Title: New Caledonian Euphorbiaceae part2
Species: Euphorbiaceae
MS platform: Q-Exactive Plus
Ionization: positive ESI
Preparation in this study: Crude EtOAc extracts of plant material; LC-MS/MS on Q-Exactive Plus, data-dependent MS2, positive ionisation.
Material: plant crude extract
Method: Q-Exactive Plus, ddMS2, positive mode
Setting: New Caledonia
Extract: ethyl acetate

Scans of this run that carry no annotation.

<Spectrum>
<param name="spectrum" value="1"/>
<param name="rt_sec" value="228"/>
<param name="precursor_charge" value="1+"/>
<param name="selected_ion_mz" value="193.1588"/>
<peak_mz>135.117 175.148 107.086 193.158 119.049 133.101 119.086 93.070 105.070 111.081 137.096 81.070 95.086 71.050 109.102 123.081 121.101 147.117</peak_mz>
<abundance>1.00 0.69 0.68 0.65 0.49 0.42 0.28 0.21 0.21 0.21 0.20 0.18 0.16 0.14 0.11 0.10 0.08 0.08</abundance>
</Spectrum>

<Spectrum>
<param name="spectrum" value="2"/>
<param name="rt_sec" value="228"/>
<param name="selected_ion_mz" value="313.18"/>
<peak_mz>284.055 285.185 299.079 225.128 295.169 313.178 213.127 286.187 95.086 267.173 215.106 243.138 219.102 241.122 72.938 257.190 255.138 159.080</peak_mz>
<abundance>1.00 0.52 0.50 0.07 0.06 0.06 0.05 0.05 0.04 0.04 0.04 0.04 0.04 0.03 0.03 0.03 0.03 0.03</abundance>
</Spectrum>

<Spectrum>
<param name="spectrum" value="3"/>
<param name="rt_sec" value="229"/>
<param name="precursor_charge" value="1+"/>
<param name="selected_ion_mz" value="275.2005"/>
<peak_mz>275.200 133.101 105.070 147.117 119.086 91.055 81.070 145.101 257.189 95.086 93.070 159.117 229.195 107.086 173.132 121.101 131.086 109.102</peak_mz>
<abundance>1.00 0.96 0.82 0.70 0.65 0.43 0.41 0.40 0.35 0.34 0.32 0.31 0.30 0.30 0.29 0.24 0.24 0.23</abundance>
</Spectrum>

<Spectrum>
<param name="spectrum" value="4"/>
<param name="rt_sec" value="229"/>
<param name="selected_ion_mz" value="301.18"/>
<peak_mz>301.180 203.106 93.070 189.090 283.169 95.086 171.117 107.086 255.174 185.132 187.076 241.158 133.101 157.101 81.070 147.117 119.086 145.102</peak_mz>
<abundance>1.00 0.67 0.51 0.50 0.46 0.43 0.41 0.40 0.38 0.37 0.36 0.36 0.35 0.34 0.34 0.33 0.32 0.32</abundance>
</Spectrum>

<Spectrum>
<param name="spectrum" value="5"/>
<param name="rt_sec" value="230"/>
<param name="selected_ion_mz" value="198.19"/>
<peak_mz>165.055 166.058</peak_mz>
<abundance>1.00 0.30</abundance>
</Spectrum>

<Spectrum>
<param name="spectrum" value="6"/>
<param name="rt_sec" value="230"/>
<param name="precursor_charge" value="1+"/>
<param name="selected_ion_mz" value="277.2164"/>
<peak_mz>111.081 93.070 81.070 95.086 107.086 133.101 55.019 67.055 121.101 83.086 135.117 147.117 277.216 79.055 105.070 55.055 91.055 69.070</peak_mz>
<abundance>1.00 0.73 0.66 0.55 0.52 0.52 0.50 0.50 0.39 0.39 0.37 0.36 0.36 0.36 0.34 0.31 0.31 0.30</abundance>
</Spectrum>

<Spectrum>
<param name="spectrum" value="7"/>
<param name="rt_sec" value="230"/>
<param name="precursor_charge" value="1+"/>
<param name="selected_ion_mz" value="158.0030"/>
<peak_mz>106.992 125.003 97.008 128.951 78.998 55.935 115.964 135.945 117.960 146.961 74.938 90.948 107.951 88.969</peak_mz>
<abundance>1.00 0.95 0.28 0.24 0.20 0.19 0.15 0.11 0.07 0.06 0.06 0.04 0.04 0.03</abundance>
</Spectrum>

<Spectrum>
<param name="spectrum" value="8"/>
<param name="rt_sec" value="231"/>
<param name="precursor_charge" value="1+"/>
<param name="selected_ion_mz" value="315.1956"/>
<peak_mz>229.122 99.081 255.138 187.075 297.184 315.194 57.034 81.070 213.091 269.190 237.126 159.081 95.086 171.117 177.091 213.127 145.101 60.045</peak_mz>
<abundance>1.00 0.72 0.67 0.61 0.59 0.38 0.31 0.30 0.26 0.25 0.20 0.20 0.20 0.19 0.19 0.19 0.18 0.18</abundance>
</Spectrum>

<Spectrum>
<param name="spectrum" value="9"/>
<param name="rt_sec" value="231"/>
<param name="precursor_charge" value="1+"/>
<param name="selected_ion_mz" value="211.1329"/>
<peak_mz>81.034 83.050 83.086 81.070 95.050 119.086 79.055 55.055 67.055 105.070 91.055 193.122 93.070 157.101 95.086 147.117 175.112 97.101</peak_mz>
<abundance>1.00 0.51 0.38 0.36 0.34 0.28 0.27 0.26 0.25 0.24 0.23 0.23 0.23 0.22 0.20 0.17 0.15 0.15</abundance>
</Spectrum>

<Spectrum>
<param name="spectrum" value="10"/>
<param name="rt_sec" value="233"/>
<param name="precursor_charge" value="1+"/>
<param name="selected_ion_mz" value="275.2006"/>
<peak_mz>133.101 105.070 119.086 275.200 147.117 145.101 91.055 81.070 159.117 93.070 95.086 107.086 67.055 161.132 131.085 79.055 69.071 55.055</peak_mz>
<abundance>1.00 0.78 0.74 0.67 0.65 0.47 0.43 0.41 0.31 0.28 0.26 0.26 0.25 0.24 0.22 0.21 0.21 0.19</abundance>
</Spectrum>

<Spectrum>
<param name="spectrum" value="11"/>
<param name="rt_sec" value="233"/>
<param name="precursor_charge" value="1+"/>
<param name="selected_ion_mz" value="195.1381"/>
<peak_mz>81.070 81.034 93.070 135.117 67.055 95.086 133.101 79.055 107.086 91.055 83.050 121.065 149.133 159.117 195.138 97.065 131.086 177.127</peak_mz>
<abundance>1.00 0.62 0.62 0.56 0.54 0.50 0.38 0.34 0.32 0.29 0.26 0.26 0.25 0.24 0.24 0.20 0.19 0.19</abundance>
</Spectrum>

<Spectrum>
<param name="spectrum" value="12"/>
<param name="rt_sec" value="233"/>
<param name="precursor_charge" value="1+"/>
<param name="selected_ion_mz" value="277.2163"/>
<peak_mz>111.081 93.070 81.070 107.086 95.086 121.101 55.019 67.055 79.055 133.101 83.086 55.055 135.117 277.216 119.086 105.070 69.070 147.117</peak_mz>
<abundance>1.00 0.95 0.74 0.69 0.62 0.62 0.58 0.56 0.52 0.52 0.43 0.43 0.40 0.40 0.39 0.34 0.32 0.32</abundance>
</Spectrum>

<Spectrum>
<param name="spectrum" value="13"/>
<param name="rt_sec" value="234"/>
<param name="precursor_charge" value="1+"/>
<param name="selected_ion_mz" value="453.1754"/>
<peak_mz>193.050 155.070 149.023 237.076 111.044 281.102 255.086 83.050 127.075 55.055 194.053 156.074 409.149 113.060 133.029</peak_mz>
<abundance>1.00 0.94 0.33 0.33 0.23 0.22 0.15 0.15 0.09 0.08 0.06 0.05 0.04 0.03 0.03</abundance>
</Spectrum>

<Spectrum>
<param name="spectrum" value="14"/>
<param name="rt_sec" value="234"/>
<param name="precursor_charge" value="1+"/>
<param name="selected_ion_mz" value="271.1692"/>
<peak_mz>184.125 225.164 271.169 143.086 183.117 157.101 169.101 185.132 243.174 187.112 201.127 229.122 197.133 226.168 215.107 171.116 155.086 71.086</peak_mz>
<abundance>1.00 0.98 0.62 0.48 0.47 0.40 0.33 0.32 0.31 0.29 0.19 0.16 0.13 0.11 0.10 0.09 0.08 0.08</abundance>
</Spectrum>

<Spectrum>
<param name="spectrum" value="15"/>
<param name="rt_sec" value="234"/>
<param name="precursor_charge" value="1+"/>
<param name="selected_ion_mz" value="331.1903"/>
<peak_mz>225.163 183.117 197.132 239.179 285.185 271.169 243.174 267.174 243.138 187.112 215.107 185.133 229.122 169.101 184.124 121.101 107.086 269.190</peak_mz>
<abundance>1.00 0.92 0.89 0.84 0.72 0.46 0.45 0.42 0.41 0.37 0.36 0.35 0.32 0.32 0.32 0.32 0.25 0.24</abundance>
</Spectrum>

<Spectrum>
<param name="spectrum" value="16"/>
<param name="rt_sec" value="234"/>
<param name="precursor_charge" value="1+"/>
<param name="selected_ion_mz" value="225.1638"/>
<peak_mz>225.164 183.117 197.132 169.101 170.109 155.086 184.124 196.125 210.140 168.093 157.101 145.101 181.101 182.109 143.086 195.117 55.055 171.117</peak_mz>
<abundance>1.00 0.30 0.21 0.18 0.17 0.12 0.11 0.10 0.07 0.07 0.06 0.06 0.05 0.05 0.05 0.05 0.04 0.03</abundance>
</Spectrum>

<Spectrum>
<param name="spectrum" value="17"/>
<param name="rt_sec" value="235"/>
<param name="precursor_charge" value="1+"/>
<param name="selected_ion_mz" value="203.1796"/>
<peak_mz>203.180 95.086 119.086 147.117 109.102 107.086 133.101 105.070 161.133 81.070 175.148 121.101 93.070 84.960 123.117 69.071 67.055 135.117</peak_mz>
<abundance>1.00 0.60 0.57 0.57 0.47 0.38 0.36 0.34 0.24 0.24 0.21 0.20 0.16 0.11 0.10 0.08 0.07 0.05</abundance>
</Spectrum>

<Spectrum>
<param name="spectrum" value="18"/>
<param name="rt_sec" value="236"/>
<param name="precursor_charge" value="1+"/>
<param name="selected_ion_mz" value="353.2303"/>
<peak_mz>353.230 327.125 309.114 173.133 95.086 109.102 335.181 201.126 93.070 215.086 79.055 140.144 298.178 114.018 126.126 72.938</peak_mz>
<abundance>1.00 0.04 0.03 0.03 0.03 0.03 0.02 0.02 0.02 0.02 0.02 0.02 0.02 0.02 0.02 0.01</abundance>
</Spectrum>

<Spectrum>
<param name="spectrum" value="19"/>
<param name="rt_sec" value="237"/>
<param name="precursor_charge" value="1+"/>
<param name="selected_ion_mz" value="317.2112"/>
<peak_mz>201.128 173.133 317.210 107.086 257.190 119.086 299.201 189.128 271.206 121.101 215.144 163.075 133.101 149.096 69.071 203.143 187.112 147.081</peak_mz>
<abundance>1.00 0.77 0.61 0.36 0.32 0.31 0.28 0.27 0.25 0.25 0.23 0.22 0.18 0.18 0.17 0.17 0.16 0.16</abundance>
</Spectrum>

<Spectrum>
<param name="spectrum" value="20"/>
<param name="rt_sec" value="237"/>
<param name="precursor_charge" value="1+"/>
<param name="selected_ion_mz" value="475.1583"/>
<peak_mz>475.158 114.092 245.044 230.124 401.232 449.201 69.070 113.936 109.102 261.184 79.938</peak_mz>
<abundance>1.00 0.03 0.02 0.02 0.02 0.02 0.02 0.02 0.02 0.01 0.01</abundance>
</Spectrum>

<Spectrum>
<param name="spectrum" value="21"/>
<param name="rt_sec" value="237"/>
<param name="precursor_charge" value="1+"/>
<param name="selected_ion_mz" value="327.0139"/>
<peak_mz>327.014 297.003 269.008 298.007 299.019</peak_mz>
<abundance>1.00 0.80 0.19 0.07 0.03</abundance>
</Spectrum>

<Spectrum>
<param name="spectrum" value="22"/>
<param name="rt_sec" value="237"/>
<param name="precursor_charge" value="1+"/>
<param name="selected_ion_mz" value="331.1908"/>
<peak_mz>121.065 123.081 331.189 203.107 271.169 285.185 183.117 244.146 197.132 107.086 185.132 225.164 243.174 145.101 121.102 201.128 135.080 173.096</peak_mz>
<abundance>1.00 0.99 0.92 0.79 0.70 0.61 0.54 0.52 0.50 0.48 0.47 0.46 0.45 0.44 0.43 0.39 0.38 0.38</abundance>
</Spectrum>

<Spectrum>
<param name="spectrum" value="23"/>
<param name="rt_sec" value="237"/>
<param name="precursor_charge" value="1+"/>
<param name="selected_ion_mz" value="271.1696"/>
<peak_mz>143.086 225.164 184.125 157.101 183.117 185.132 229.123 271.169 169.101 197.133 171.117 226.167 55.055 215.107 156.093 144.089 201.127 105.070</peak_mz>
<abundance>1.00 0.76 0.52 0.50 0.37 0.34 0.28 0.26 0.19 0.11 0.11 0.07 0.07 0.07 0.06 0.05 0.05 0.05</abundance>
</Spectrum>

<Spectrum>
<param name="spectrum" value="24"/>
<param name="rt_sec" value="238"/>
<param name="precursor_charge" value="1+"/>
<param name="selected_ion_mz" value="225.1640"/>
<peak_mz>225.164 183.117 197.132 169.101 155.086 170.109 184.124 196.125 145.101 157.101 143.086 168.093 181.101 210.140 55.055 182.109 171.117 195.117</peak_mz>
<abundance>1.00 0.43 0.30 0.28 0.18 0.17 0.16 0.13 0.13 0.11 0.10 0.09 0.09 0.09 0.09 0.08 0.07 0.05</abundance>
</Spectrum>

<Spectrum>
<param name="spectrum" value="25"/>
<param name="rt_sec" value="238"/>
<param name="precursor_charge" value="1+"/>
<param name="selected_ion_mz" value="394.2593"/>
<peak_mz>98.097 311.117 182.154 159.117 147.117</peak_mz>
<abundance>1.00 0.48 0.13 0.03 0.03</abundance>
</Spectrum>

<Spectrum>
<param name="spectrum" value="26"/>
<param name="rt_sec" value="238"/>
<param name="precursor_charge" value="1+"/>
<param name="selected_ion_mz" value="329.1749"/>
<peak_mz>329.174 259.169 287.164 231.174 171.117 241.159 187.112 283.170 199.112 213.164 301.180 255.174 187.148 217.159 159.081 311.164 245.154 69.070</peak_mz>
<abundance>1.00 0.66 0.36 0.35 0.23 0.21 0.20 0.18 0.17 0.17 0.16 0.13 0.12 0.12 0.12 0.12 0.11 0.11</abundance>
</Spectrum>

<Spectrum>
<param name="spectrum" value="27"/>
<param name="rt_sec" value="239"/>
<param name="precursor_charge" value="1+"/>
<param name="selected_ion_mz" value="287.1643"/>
<peak_mz>107.086 69.071 157.101 109.101 161.096 95.086 133.101 171.117 189.091 173.132 135.081 199.148 149.096 119.086 137.096 121.101 259.169 189.164</peak_mz>
<abundance>1.00 0.63 0.61 0.60 0.60 0.48 0.47 0.41 0.40 0.38 0.35 0.34 0.33 0.33 0.32 0.32 0.28 0.27</abundance>
</Spectrum>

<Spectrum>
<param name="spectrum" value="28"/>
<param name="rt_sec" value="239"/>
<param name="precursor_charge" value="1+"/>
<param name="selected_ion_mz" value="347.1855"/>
<peak_mz>259.169 287.164 241.159 199.148 231.102 329.174 231.174 213.164 185.133 255.175 157.101 171.117 64.937 107.086 213.127 189.091 185.096 203.106</peak_mz>
<abundance>1.00 0.35 0.34 0.24 0.22 0.17 0.16 0.16 0.16 0.16 0.15 0.15 0.14 0.12 0.12 0.10 0.10 0.10</abundance>
</Spectrum>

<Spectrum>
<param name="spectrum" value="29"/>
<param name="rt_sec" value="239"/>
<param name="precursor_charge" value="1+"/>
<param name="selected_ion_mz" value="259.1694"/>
<peak_mz>107.086 69.071 95.086 157.101 109.101 133.101 161.096 171.117 259.169 173.132 213.164 119.086 121.101 131.086 135.080 145.101 149.096 105.070</peak_mz>
<abundance>1.00 0.73 0.62 0.60 0.54 0.52 0.52 0.51 0.45 0.40 0.38 0.36 0.36 0.36 0.34 0.34 0.32 0.29</abundance>
</Spectrum>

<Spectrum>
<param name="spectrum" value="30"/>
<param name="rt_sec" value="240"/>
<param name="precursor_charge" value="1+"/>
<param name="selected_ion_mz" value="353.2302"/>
<peak_mz>353.229 81.070 119.086 107.085 93.070 231.107 121.102 253.130 335.209 105.071 133.101 271.140 67.055 95.086 122.158 109.102 111.081 83.049</peak_mz>
<abundance>1.00 0.04 0.03 0.03 0.03 0.03 0.02 0.02 0.02 0.02 0.02 0.02 0.02 0.02 0.02 0.02 0.02 0.02</abundance>
</Spectrum>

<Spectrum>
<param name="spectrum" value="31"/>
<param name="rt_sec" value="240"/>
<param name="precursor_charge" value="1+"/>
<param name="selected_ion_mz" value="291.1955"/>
<peak_mz>81.070 119.086 145.101 147.080 135.080 107.086 93.070 79.055 131.086 67.055 117.070 291.194 91.055 97.101 95.086 55.055 109.065 273.184</peak_mz>
<abundance>1.00 0.89 0.62 0.58 0.58 0.55 0.54 0.53 0.51 0.49 0.43 0.41 0.41 0.41 0.41 0.39 0.39 0.39</abundance>
</Spectrum>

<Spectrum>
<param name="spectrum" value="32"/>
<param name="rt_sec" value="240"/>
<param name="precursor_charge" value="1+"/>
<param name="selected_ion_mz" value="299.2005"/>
<peak_mz>299.200 135.080 107.086 121.101 145.101 281.189 163.112 201.127 183.117 197.133 95.086 109.101 157.101 161.096 121.065 159.117 171.117 93.070</peak_mz>
<abundance>1.00 0.65 0.65 0.46 0.46 0.44 0.43 0.42 0.39 0.39 0.38 0.36 0.35 0.34 0.34 0.33 0.33 0.32</abundance>
</Spectrum>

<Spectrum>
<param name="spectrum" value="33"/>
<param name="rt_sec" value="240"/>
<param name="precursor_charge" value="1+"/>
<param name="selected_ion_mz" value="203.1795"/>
<peak_mz>203.179 147.117 95.086 109.101 107.086 119.086 133.101 84.960 105.070 81.070 161.133 93.070 121.102 175.148 170.094 145.101 123.117 157.102</peak_mz>
<abundance>1.00 0.63 0.61 0.42 0.38 0.36 0.34 0.31 0.31 0.27 0.23 0.21 0.20 0.14 0.12 0.10 0.09 0.09</abundance>
</Spectrum>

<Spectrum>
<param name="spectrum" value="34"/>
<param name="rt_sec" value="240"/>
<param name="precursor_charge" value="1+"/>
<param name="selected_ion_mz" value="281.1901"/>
<peak_mz>281.190 145.101 225.127 197.132 253.195 239.143 211.148 183.117 263.179 135.081 211.112 133.101 95.086 223.148 107.086 119.086 195.117 159.117</peak_mz>
<abundance>1.00 0.44 0.38 0.35 0.35 0.33 0.31 0.25 0.23 0.23 0.20 0.19 0.18 0.18 0.18 0.16 0.15 0.15</abundance>
</Spectrum>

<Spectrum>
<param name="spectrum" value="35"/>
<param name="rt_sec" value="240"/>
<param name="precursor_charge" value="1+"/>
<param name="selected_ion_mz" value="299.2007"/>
<peak_mz>299.200 135.081 107.086 121.101 145.101 95.086 93.070 197.133 163.112 201.127 109.101 183.117 159.117 157.101 281.190 119.086 135.117 69.070</peak_mz>
<abundance>1.00 0.93 0.90 0.77 0.73 0.67 0.58 0.58 0.57 0.56 0.56 0.54 0.54 0.53 0.53 0.51 0.49 0.49</abundance>
</Spectrum>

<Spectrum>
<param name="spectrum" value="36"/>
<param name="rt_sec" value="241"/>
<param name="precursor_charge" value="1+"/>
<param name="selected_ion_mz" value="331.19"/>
<peak_mz>143.070 331.187 125.060 97.065 68.998 57.071 107.086 119.086 93.070 187.112 81.070 149.096 183.117 133.101 135.081 69.070 285.184 271.169</peak_mz>
<abundance>1.00 0.53 0.42 0.24 0.22 0.21 0.18 0.18 0.17 0.17 0.17 0.16 0.16 0.16 0.16 0.16 0.15 0.15</abundance>
</Spectrum>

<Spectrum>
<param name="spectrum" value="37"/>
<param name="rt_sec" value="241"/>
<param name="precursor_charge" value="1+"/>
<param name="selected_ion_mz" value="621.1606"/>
<peak_mz>179.034 135.044 547.123 502.126 169.050 155.034 109.029 391.081 469.110 451.102 561.138 137.023 501.116 483.109 165.018 273.075 529.114 79.055</peak_mz>
<abundance>1.00 0.25 0.22 0.20 0.17 0.12 0.11 0.09 0.08 0.07 0.07 0.07 0.07 0.05 0.05 0.05 0.05 0.04</abundance>
</Spectrum>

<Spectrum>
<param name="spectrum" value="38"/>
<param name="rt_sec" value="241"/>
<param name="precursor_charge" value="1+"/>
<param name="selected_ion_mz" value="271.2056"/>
<peak_mz>213.164 253.195 171.117 271.205 99.081 157.101 143.086 185.133 225.164 183.117 197.132 211.148 199.148 173.132 145.101 201.091 187.148 159.117</peak_mz>
<abundance>1.00 0.59 0.54 0.52 0.46 0.43 0.36 0.32 0.27 0.25 0.25 0.24 0.22 0.21 0.19 0.19 0.16 0.16</abundance>
</Spectrum>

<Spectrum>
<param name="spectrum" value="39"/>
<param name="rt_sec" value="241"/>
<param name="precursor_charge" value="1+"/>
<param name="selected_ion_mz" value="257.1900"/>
<peak_mz>257.190 159.117 187.112 229.195 173.133 121.101 145.101 121.065 107.086 239.179 157.101 95.086 119.086 197.133 215.180 81.070 83.086 131.086</peak_mz>
<abundance>1.00 0.78 0.72 0.65 0.48 0.47 0.46 0.43 0.38 0.35 0.34 0.33 0.32 0.32 0.32 0.29 0.29 0.29</abundance>
</Spectrum>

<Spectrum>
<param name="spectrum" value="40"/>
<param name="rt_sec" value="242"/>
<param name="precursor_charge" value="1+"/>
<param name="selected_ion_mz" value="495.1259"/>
<peak_mz>495.126 63.932 63.928 178.946 196.957 318.171 393.116 169.102 121.064 229.079</peak_mz>
<abundance>1.00 0.48 0.33 0.21 0.09 0.06 0.05 0.05 0.05 0.05</abundance>
</Spectrum>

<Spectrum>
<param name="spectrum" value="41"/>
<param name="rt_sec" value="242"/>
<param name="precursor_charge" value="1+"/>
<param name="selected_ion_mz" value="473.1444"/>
<peak_mz>149.023 385.092 341.065 193.049 359.076 429.118 175.039 386.095 473.144 342.069 219.066 150.027 360.080 430.122 194.053 133.028</peak_mz>
<abundance>1.00 0.58 0.52 0.52 0.33 0.24 0.15 0.08 0.07 0.07 0.04 0.04 0.04 0.04 0.04 0.03</abundance>
</Spectrum>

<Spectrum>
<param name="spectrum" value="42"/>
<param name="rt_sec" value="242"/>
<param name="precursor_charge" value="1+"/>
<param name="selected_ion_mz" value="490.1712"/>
<peak_mz>385.091 429.117 149.023 341.064 193.050 473.145 359.076 430.122 386.095 175.039 107.086 474.148 242.074 388.839 95.086 237.075 342.069 224.906</peak_mz>
<abundance>1.00 0.88 0.73 0.56 0.47 0.43 0.38 0.09 0.08 0.07 0.05 0.04 0.04 0.04 0.04 0.04 0.04 0.03</abundance>
</Spectrum>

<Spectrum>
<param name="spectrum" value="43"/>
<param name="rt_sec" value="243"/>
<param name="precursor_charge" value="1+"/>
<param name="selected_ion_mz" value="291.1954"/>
<peak_mz>135.080 119.086 147.080 145.101 81.070 107.086 151.039 93.070 79.055 67.055 131.086 273.185 109.065 105.070 55.055 97.101 117.070 95.086</peak_mz>
<abundance>1.00 0.69 0.54 0.50 0.49 0.48 0.44 0.42 0.41 0.40 0.39 0.39 0.38 0.35 0.34 0.32 0.32 0.31</abundance>
</Spectrum>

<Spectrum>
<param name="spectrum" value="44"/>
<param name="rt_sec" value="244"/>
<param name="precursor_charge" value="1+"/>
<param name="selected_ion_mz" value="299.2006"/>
<peak_mz>239.143 299.200 109.101 95.086 203.107 281.189 161.096 83.086 147.080 189.128 201.128 187.112 107.086 271.205 201.091 81.070 199.111 175.111</peak_mz>
<abundance>1.00 0.88 0.81 0.77 0.60 0.50 0.44 0.38 0.37 0.37 0.34 0.34 0.32 0.30 0.30 0.28 0.28 0.27</abundance>
</Spectrum>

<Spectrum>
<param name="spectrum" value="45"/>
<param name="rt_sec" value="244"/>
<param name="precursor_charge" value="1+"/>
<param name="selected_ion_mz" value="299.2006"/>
<peak_mz>95.086 239.143 109.101 161.096 203.106 189.091 107.086 299.200 201.127 201.091 83.086 145.101 189.127 229.158 187.112 197.132 257.153 175.111</peak_mz>
<abundance>1.00 0.99 0.97 0.94 0.83 0.72 0.62 0.62 0.55 0.50 0.48 0.47 0.46 0.45 0.43 0.42 0.41 0.41</abundance>
</Spectrum>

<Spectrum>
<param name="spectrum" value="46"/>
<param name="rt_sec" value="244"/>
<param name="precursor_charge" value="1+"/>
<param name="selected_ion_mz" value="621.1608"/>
<peak_mz>502.125 179.034 501.119 169.049 109.029 155.034 561.137 135.044 391.079 483.107 137.023 451.103 503.128 365.102 409.091 127.039 455.112 469.102</peak_mz>
<abundance>1.00 0.81 0.28 0.27 0.26 0.25 0.25 0.23 0.19 0.15 0.13 0.12 0.12 0.10 0.09 0.05 0.05 0.05</abundance>
</Spectrum>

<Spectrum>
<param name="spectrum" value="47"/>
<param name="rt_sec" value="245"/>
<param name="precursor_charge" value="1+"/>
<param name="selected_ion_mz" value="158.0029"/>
<peak_mz>106.992 125.003 97.008 128.951 78.998 55.935 115.964 135.945 117.960 102.092 146.961 74.938 90.948 153.956 107.951</peak_mz>
<abundance>1.00 0.99 0.32 0.21 0.20 0.17 0.14 0.10 0.08 0.06 0.05 0.05 0.04 0.03 0.03</abundance>
</Spectrum>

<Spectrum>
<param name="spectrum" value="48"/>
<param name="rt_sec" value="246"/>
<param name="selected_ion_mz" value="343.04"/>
<peak_mz>343.045 328.021 313.034 240.232 285.039 329.025 327.014 312.998 312.026 314.037 299.018 298.011</peak_mz>
<abundance>1.00 0.96 0.59 0.34 0.16 0.08 0.08 0.06 0.06 0.05 0.05 0.03</abundance>
</Spectrum>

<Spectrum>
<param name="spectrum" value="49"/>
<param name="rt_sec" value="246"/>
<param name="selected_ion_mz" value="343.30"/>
<peak_mz>328.021 313.034 240.232 285.039 329.025 312.998 314.037 312.026 327.013 299.019 298.011 310.011</peak_mz>
<abundance>1.00 0.63 0.33 0.17 0.13 0.07 0.07 0.06 0.06 0.03 0.03 0.03</abundance>
</Spectrum>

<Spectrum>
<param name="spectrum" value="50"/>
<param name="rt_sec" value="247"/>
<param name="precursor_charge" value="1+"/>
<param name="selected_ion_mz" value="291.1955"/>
<peak_mz>119.086 147.080 81.070 79.055 67.055 91.055 145.101 57.034 93.070 117.070 135.081 97.102 131.086 107.086 55.055 273.185 105.070 95.086</peak_mz>
<abundance>1.00 0.94 0.93 0.60 0.58 0.58 0.56 0.55 0.54 0.52 0.51 0.51 0.50 0.44 0.42 0.41 0.40 0.37</abundance>
</Spectrum>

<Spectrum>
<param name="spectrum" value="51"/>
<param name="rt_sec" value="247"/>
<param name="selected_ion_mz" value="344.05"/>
<peak_mz>328.021 313.033 240.232 344.048 329.025 314.037 285.039 312.998 241.235 312.026 327.014 286.042 299.018 298.010 330.027 310.011 314.002</peak_mz>
<abundance>1.00 0.58 0.40 0.37 0.36 0.21 0.20 0.10 0.08 0.07 0.07 0.06 0.04 0.03 0.03 0.03 0.03</abundance>
</Spectrum>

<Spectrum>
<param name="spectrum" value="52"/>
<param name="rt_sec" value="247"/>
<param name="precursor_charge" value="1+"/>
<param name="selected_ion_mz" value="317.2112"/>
<peak_mz>317.211 149.096 299.200 145.101 107.086 81.070 239.142 147.080 121.101 133.101 95.086 119.086 213.127 173.096 257.153 163.075 171.080 93.070</peak_mz>
<abundance>1.00 0.46 0.41 0.21 0.18 0.18 0.18 0.17 0.16 0.16 0.16 0.15 0.14 0.14 0.14 0.14 0.13 0.13</abundance>
</Spectrum>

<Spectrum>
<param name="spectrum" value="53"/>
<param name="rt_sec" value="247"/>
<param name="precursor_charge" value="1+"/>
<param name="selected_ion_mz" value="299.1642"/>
<peak_mz>161.096 299.163 189.091 109.102 149.096 107.085 147.081 145.101 197.132 81.070 105.070 95.086 257.153 159.117 93.070 183.116 119.086 239.142</peak_mz>
<abundance>1.00 0.86 0.83 0.68 0.66 0.62 0.61 0.60 0.57 0.56 0.55 0.55 0.55 0.54 0.51 0.51 0.50 0.50</abundance>
</Spectrum>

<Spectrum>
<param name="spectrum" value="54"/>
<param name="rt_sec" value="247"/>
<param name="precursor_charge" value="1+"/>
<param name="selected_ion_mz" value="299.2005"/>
<peak_mz>299.200 161.096 189.091 149.096 147.080 107.086 93.070 187.112 145.101 81.070 119.086 95.086 197.133 121.101 109.101 173.096 281.189 253.195</peak_mz>
<abundance>1.00 0.64 0.47 0.42 0.41 0.37 0.36 0.36 0.35 0.34 0.34 0.33 0.33 0.33 0.32 0.32 0.32 0.31</abundance>
</Spectrum>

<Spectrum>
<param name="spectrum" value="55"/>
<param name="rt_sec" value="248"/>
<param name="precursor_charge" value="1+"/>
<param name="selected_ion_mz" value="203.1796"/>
<peak_mz>203.179 95.086 147.117 109.101 107.086 133.101 121.101 105.070 81.070 161.132 119.086 93.070 84.960 175.148 123.117 69.071 91.055 67.055</peak_mz>
<abundance>1.00 0.54 0.45 0.35 0.30 0.20 0.20 0.19 0.18 0.17 0.16 0.12 0.11 0.10 0.07 0.07 0.05 0.05</abundance>
</Spectrum>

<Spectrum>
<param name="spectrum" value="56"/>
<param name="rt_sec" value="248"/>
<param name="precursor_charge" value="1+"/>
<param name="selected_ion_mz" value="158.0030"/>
<peak_mz>106.992 125.003 97.008 78.998 128.951 115.964 55.935 135.945 117.960 74.938 102.092 146.961 153.956 90.948 107.951</peak_mz>
<abundance>1.00 0.99 0.30 0.21 0.20 0.17 0.15 0.10 0.09 0.06 0.06 0.05 0.04 0.03 0.03</abundance>
</Spectrum>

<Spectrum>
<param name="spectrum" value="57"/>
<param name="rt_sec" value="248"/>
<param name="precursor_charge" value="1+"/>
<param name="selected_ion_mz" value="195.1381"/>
<peak_mz>81.070 93.070 81.034 135.117 67.055 95.086 166.995 133.101 79.055 185.006 118.925 107.086 91.055 159.117 131.086 149.133 195.138 83.050</peak_mz>
<abundance>1.00 0.63 0.56 0.52 0.50 0.48 0.36 0.34 0.31 0.31 0.30 0.30 0.26 0.26 0.25 0.25 0.20 0.19</abundance>
</Spectrum>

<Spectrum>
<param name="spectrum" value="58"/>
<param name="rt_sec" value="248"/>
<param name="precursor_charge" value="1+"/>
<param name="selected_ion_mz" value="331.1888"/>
<peak_mz>331.189 243.138 285.185 203.106 229.122 95.086 137.096 187.112 149.096 107.086 93.070 149.060 215.107 161.059 121.101 173.096 119.086 187.075</peak_mz>
<abundance>1.00 0.38 0.37 0.29 0.21 0.16 0.16 0.14 0.14 0.14 0.12 0.12 0.11 0.10 0.10 0.09 0.09 0.09</abundance>
</Spectrum>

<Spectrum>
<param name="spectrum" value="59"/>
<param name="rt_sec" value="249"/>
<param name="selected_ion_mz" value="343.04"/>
<peak_mz>240.232 328.021 343.044 313.033 285.039 329.025 183.174 95.086</peak_mz>
<abundance>1.00 0.32 0.32 0.18 0.06 0.03 0.03 0.03</abundance>
</Spectrum>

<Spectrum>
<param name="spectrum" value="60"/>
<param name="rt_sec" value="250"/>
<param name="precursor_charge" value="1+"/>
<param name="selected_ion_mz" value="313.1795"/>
<peak_mz>229.122 313.178 253.122 203.107 252.114 295.169 175.112 271.170 269.153 81.070 211.112 225.128 187.112 230.126 187.076 253.158 93.070 267.174</peak_mz>
<abundance>1.00 0.32 0.29 0.25 0.24 0.22 0.18 0.12 0.11 0.09 0.09 0.07 0.06 0.06 0.06 0.06 0.06 0.06</abundance>
</Spectrum>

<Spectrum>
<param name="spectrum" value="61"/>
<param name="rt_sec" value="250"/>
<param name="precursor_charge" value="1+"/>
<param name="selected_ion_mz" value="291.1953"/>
<peak_mz>121.101 119.086 81.070 93.070 145.101 147.080 181.122 163.111 79.055 131.086 67.055 105.070 95.086 273.185 107.086 91.055 161.096 291.195</peak_mz>
<abundance>1.00 0.81 0.74 0.59 0.52 0.51 0.46 0.42 0.40 0.40 0.39 0.36 0.35 0.34 0.34 0.32 0.31 0.31</abundance>
</Spectrum>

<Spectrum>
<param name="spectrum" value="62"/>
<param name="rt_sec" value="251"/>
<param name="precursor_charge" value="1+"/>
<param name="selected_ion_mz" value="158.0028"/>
<peak_mz>106.992 125.003 97.008 78.998 128.951 55.935 115.964 135.945 117.960 74.938 102.092 146.961 90.948 153.956 107.951</peak_mz>
<abundance>1.00 0.92 0.28 0.21 0.20 0.16 0.14 0.09 0.08 0.06 0.05 0.04 0.04 0.03 0.03</abundance>
</Spectrum>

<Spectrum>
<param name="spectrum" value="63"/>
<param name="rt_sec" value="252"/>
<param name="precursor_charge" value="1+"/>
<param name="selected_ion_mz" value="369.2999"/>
<peak_mz>81.070 95.086 57.071 67.055 93.070 121.101 109.101 107.086 135.117 69.070 71.086 83.086 333.279 79.055 183.174 55.055 97.102 169.159</peak_mz>
<abundance>1.00 0.94 0.92 0.57 0.52 0.51 0.49 0.42 0.42 0.40 0.37 0.29 0.25 0.23 0.22 0.21 0.21 0.19</abundance>
</Spectrum>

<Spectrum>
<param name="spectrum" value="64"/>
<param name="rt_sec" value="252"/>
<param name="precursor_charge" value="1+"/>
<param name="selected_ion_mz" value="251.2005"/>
<peak_mz>193.159 251.201 233.190 95.086 137.096 149.133 109.101 189.164 107.086 119.086 121.101 81.070 151.112 123.117 159.117 135.117 215.180 93.070</peak_mz>
<abundance>1.00 0.44 0.41 0.34 0.32 0.28 0.26 0.25 0.25 0.24 0.24 0.20 0.19 0.18 0.17 0.17 0.16 0.15</abundance>
</Spectrum>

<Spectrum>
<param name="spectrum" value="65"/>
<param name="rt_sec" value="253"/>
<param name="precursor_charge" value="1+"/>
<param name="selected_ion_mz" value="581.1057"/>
<peak_mz>581.106 293.042 563.093 145.140 245.001 301.887 54.077</peak_mz>
<abundance>1.00 0.47 0.23 0.04 0.04 0.04 0.03</abundance>
</Spectrum>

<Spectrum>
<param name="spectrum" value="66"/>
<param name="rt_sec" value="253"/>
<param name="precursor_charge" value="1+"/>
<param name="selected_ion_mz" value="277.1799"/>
<peak_mz>137.060 81.070 93.070 95.086 107.086 121.101 67.055 135.117 79.055 111.044 147.117 133.101 69.071 149.133 109.102 119.086 105.070 109.065</peak_mz>
<abundance>1.00 0.24 0.21 0.17 0.16 0.14 0.13 0.12 0.12 0.12 0.09 0.09 0.09 0.08 0.08 0.08 0.08 0.07</abundance>
</Spectrum>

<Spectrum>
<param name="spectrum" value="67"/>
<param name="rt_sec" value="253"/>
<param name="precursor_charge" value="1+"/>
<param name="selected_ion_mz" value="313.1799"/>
<peak_mz>203.107 175.112 201.127 204.113 187.112 271.168 313.179 111.081 225.164 189.091 253.158 211.111 183.118 229.123 93.070 176.116 267.174 295.170</peak_mz>
<abundance>1.00 0.73 0.13 0.11 0.11 0.10 0.09 0.08 0.07 0.07 0.06 0.06 0.05 0.05 0.05 0.04 0.04 0.04</abundance>
</Spectrum>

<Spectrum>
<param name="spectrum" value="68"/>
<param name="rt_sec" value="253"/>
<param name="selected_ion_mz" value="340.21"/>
<peak_mz>149.023 263.128 235.133 150.027 105.034 271.059 165.971 308.044 65.952 163.075 217.123 177.055</peak_mz>
<abundance>1.00 0.40 0.15 0.07 0.06 0.05 0.04 0.04 0.04 0.04 0.04 0.03</abundance>
</Spectrum>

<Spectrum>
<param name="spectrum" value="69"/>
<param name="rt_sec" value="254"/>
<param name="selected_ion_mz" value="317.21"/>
<peak_mz>317.211 149.096 127.076 199.112 197.133 171.117 299.200 173.133 253.195 145.101 131.086 159.080 81.070 95.086 105.070 121.102 107.086 133.101</peak_mz>
<abundance>1.00 0.60 0.50 0.32 0.22 0.22 0.21 0.21 0.18 0.15 0.14 0.14 0.12 0.12 0.12 0.12 0.12 0.11</abundance>
</Spectrum>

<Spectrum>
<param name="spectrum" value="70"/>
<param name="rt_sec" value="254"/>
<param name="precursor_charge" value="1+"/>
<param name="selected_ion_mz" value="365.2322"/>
<peak_mz>347.222 179.107 287.200 133.101 227.178 245.190 119.086 269.188 95.086 147.117 81.070 111.081 348.224 145.101 241.194 121.101 109.102 107.086</peak_mz>
<abundance>1.00 0.89 0.53 0.21 0.17 0.14 0.12 0.12 0.12 0.12 0.10 0.10 0.09 0.08 0.08 0.08 0.08 0.08</abundance>
</Spectrum>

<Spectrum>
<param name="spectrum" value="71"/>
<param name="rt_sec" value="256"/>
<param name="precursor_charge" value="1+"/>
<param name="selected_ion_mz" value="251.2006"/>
<peak_mz>251.201 233.190 95.086 107.086 109.101 121.101 81.070 123.117 159.117 149.133 119.086 215.181 151.112 145.101 173.133 135.117 69.070 189.164</peak_mz>
<abundance>1.00 0.62 0.51 0.38 0.34 0.31 0.30 0.29 0.28 0.28 0.26 0.25 0.25 0.22 0.20 0.20 0.19 0.18</abundance>
</Spectrum>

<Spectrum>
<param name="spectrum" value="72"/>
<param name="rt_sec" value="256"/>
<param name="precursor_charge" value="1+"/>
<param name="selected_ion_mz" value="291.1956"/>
<peak_mz>135.080 215.180 81.070 93.070 131.086 145.101 105.070 109.065 107.086 121.101 291.195 119.086 79.055 133.101 149.096 95.086 57.034 67.055</peak_mz>
<abundance>1.00 0.81 0.78 0.76 0.75 0.65 0.65 0.61 0.60 0.60 0.58 0.56 0.54 0.53 0.51 0.47 0.46 0.44</abundance>
</Spectrum>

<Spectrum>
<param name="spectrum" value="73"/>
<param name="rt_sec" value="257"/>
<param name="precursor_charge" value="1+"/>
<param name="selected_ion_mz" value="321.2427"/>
<peak_mz>177.164 55.055 121.101 147.117 107.086 95.086 161.132 81.070 149.133 133.101 119.086 135.117 109.101 187.149 93.070 83.086 83.050 201.164</peak_mz>
<abundance>1.00 0.79 0.70 0.65 0.64 0.62 0.59 0.59 0.58 0.56 0.52 0.50 0.49 0.47 0.43 0.43 0.37 0.36</abundance>
</Spectrum>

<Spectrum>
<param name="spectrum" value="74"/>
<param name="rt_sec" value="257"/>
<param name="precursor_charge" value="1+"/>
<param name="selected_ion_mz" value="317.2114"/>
<peak_mz>213.128 127.076 149.096 317.210 173.132 197.132 215.143 239.143 171.081 257.153 299.199 197.096 201.091 81.070 131.086 173.096 281.190 287.200</peak_mz>
<abundance>1.00 0.50 0.37 0.35 0.26 0.21 0.21 0.21 0.16 0.16 0.16 0.16 0.15 0.14 0.14 0.13 0.13 0.13</abundance>
</Spectrum>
